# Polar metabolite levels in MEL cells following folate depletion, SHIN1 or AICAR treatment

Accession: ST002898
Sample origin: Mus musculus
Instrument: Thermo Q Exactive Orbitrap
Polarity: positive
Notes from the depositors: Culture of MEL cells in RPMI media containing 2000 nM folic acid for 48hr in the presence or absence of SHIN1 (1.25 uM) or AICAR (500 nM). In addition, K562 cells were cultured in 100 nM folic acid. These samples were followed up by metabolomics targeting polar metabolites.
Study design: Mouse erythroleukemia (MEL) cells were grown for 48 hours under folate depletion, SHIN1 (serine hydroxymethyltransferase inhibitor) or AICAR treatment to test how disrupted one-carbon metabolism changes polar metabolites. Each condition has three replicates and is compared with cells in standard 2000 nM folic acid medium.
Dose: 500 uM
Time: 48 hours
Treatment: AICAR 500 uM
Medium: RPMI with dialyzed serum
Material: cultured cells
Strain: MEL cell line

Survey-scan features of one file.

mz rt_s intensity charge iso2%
128.034 281 8.1e5 - -
242.100 281 7.7e5 - -
446.109 281 6.2e5 - -
201.040 281 6.1e5 - -
472.123 281 4.5e5 - -
403.116 281 4.4e5 1 -
632.148 281 3.8e5 - -
349.001 281 3.5e5 - -
490.029 281 3.1e5 - -
334.125 281 2.9e5 - -
130.159 281 2.7e5 - -
366.103 281 1.1e6 - -
476.054 282 9.1e5 - -
317.098 282 6.7e5 1 -
409.016 282 5.0e5 - -
640.115 282 4.9e5 - -
556.132 282 4.8e5 - -
266.068 282 4.5e5 - -
386.038 282 4.2e5 - -
177.040 282 4.1e5 - -
334.077 282 4.0e5 - -
178.071 282 4.0e5 - -
145.061 282 3.6e5 - -
206.103 282 3.1e5 - -
403.008 282 3.1e5 - -
291.083 282 3.0e5 - -
703.575 282 3.0e5 - -
143.034 282 2.9e5 - -
599.126 282 2.7e5 - -
262.999 282 2.7e5 - -
384.084 282 2.5e5 - -
387.034 282 1.5e6 - -
450.142 282 9.5e5 1 -
381.083 283 2.0e6 - -
600.123 283 9.2e5 - -
249.061 283 7.8e5 - -
331.066 283 7.5e5 - -
349.077 283 7.4e5 - -
424.109 283 5.6e5 1 -
294.082 283 3.8e5 - -
574.068 283 3.3e5 - -
172.116 283 3.2e5 - -
209.053 283 3.1e5 - -
449.145 283 3.0e5 - -
242.027 283 2.8e5 - -
383.082 284 8.8e5 - -
396.095 285 7.0e5 1 -
193.084 285 6.9e5 - -
422.023 285 3.3e5 - -
215.139 286 2.0e6 1 -
474.055 286 1.2e6 - -
171.029 286 8.4e5 - -
311.037 286 4.6e5 - -
282.983 286 4.4e5 - -
237.072 286 4.3e5 - -
133.050 286 3.8e5 - -
240.143 286 3.6e5 - -
247.031 286 3.4e5 - -
90.055 286 3.2e5 - -
468.116 286 3.2e5 - -
436.109 286 3.0e5 - -
508.111 286 3.0e5 - -
359.059 286 1.1e6 1 -
245.096 288 2.2e6 - -
396.114 288 1.5e6 - -
337.077 288 1.4e6 1 -
343.049 288 7.5e5 - -
176.104 288 7.0e5 - -
303.082 288 6.4e5 - -
202.108 288 5.3e5 - -
309.127 288 4.6e5 - -
166.079 288 4.4e5 - -
498.127 288 4.0e5 - -
285.072 288 3.6e5 - -
160.598 288 3.2e5 - -
302.087 288 3.1e5 - -
223.045 288 2.7e5 - -
432.114 288 2.7e5 - -
378.084 288 1.5e6 - -
618.148 289 2.2e6 1 -
388.124 289 1.2e6 1 -
464.162 289 1.2e6 1 -
336.093 289 9.3e5 1 -
454.135 289 8.0e5 1 -
530.132 289 4.2e5 - -
625.248 289 4.1e5 - -
430.114 289 4.0e5 - -
320.098 289 4.0e5 - -
227.085 289 2.8e5 - -
540.159 289 5.8e5 1 -
431.110 290 1.2e6 - -
379.088 290 9.6e5 - -
627.178 290 8.9e5 - -
438.125 290 4.4e5 - -
246.098 290 3.2e5 - -
151.060 290 3.1e5 - -
245.113 292 1.4e6 - -
497.033 292 1.1e6 - -
103.054 292 1.1e6 - -
362.178 292 1.1e6 1 -
